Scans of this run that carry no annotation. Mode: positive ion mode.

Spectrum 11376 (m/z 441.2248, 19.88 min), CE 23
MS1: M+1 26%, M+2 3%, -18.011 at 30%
(441.2979 6),(441.2245 100)

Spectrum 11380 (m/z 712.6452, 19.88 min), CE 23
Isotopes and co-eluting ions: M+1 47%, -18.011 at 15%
(381.1465 90),(243.1571 84),(209.7978 92),(209.1256 95),(202.9940 89),(95.9876 100)

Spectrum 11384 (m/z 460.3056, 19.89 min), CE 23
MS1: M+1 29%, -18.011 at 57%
(413.8600 87),(352.9221 87),(346.1419 86),(262.0759 85),(227.9040 88),(216.0765 100),(63.9761 82),(59.0217 93)

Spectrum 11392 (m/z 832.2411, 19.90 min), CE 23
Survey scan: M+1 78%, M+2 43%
(577.6029 9),(542.3538 8),(503.1055 14),(454.0776 8),(453.8348 9),(429.0887 15),(415.0361 11),(355.0699 100),(326.7298 9),(299.0621 34),(281.0510 18),(239.0951 20),(225.0430 10),(221.0838 18),(174.1016 8),(125.9522 8),(102.1276 9)

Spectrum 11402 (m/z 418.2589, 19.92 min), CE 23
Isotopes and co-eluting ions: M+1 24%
(292.0290 92),(282.6995 94),(213.1010 93),(200.8442 88),(169.8331 92),(83.0524 99),(53.9291 100)

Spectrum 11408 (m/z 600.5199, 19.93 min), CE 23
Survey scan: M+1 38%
(554.7194 89),(468.5643 91),(449.6965 100),(415.2533 99),(290.2977 90),(168.8146 95),(134.0221 85),(133.0862 94)

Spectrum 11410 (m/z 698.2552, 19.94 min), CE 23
(606.7184 14),(537.4891 30),(509.4568 38),(481.4243 20),(418.4984 16),(397.3313 27),(369.1222 36),(295.1032 45),(239.0954 37),(225.0423 18),(221.0844 30),(102.1277 100),(99.9024 16)

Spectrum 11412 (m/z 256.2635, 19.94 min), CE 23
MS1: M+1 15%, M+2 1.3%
(256.2631 100),(256.1855 1)

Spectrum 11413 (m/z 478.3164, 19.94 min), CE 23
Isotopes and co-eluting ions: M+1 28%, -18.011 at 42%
(321.3192 93),(249.8894 95),(136.0266 94),(102.9452 96),(62.9987 100)

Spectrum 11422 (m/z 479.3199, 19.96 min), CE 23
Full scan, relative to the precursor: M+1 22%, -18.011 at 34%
(123.5224 74),(94.5809 73),(71.6338 81),(65.7714 100),(65.5214 90),(57.6363 77)

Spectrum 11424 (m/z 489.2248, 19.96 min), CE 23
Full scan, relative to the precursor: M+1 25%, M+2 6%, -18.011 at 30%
(489.2245 100),(433.2500 1),(424.3589 1),(407.7320 1),(391.2330 1),(377.1879 1),(316.0786 1),(227.1558 1),(200.8260 1),(127.0494 1),(114.9940 1),(104.8641 1),(88.9244 1)

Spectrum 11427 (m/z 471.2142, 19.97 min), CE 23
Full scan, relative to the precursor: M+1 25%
(471.2139 100),(123.0849 2),(120.0146 2),(99.0694 2),(97.9627 2),(75.9838 2),(65.0036 2)

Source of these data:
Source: Homo sapiens
Acquired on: Thermo Orbitrap Exploris 240
Run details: time: 48 hours post infection; treatment: mock infection; strain: HFF-hTERT fibroblasts; material: cultured fibroblast cells; chromatography: Reversed phase; Phenomenex Kinetex C18 (100 x 2.1mm,2.6um)
Data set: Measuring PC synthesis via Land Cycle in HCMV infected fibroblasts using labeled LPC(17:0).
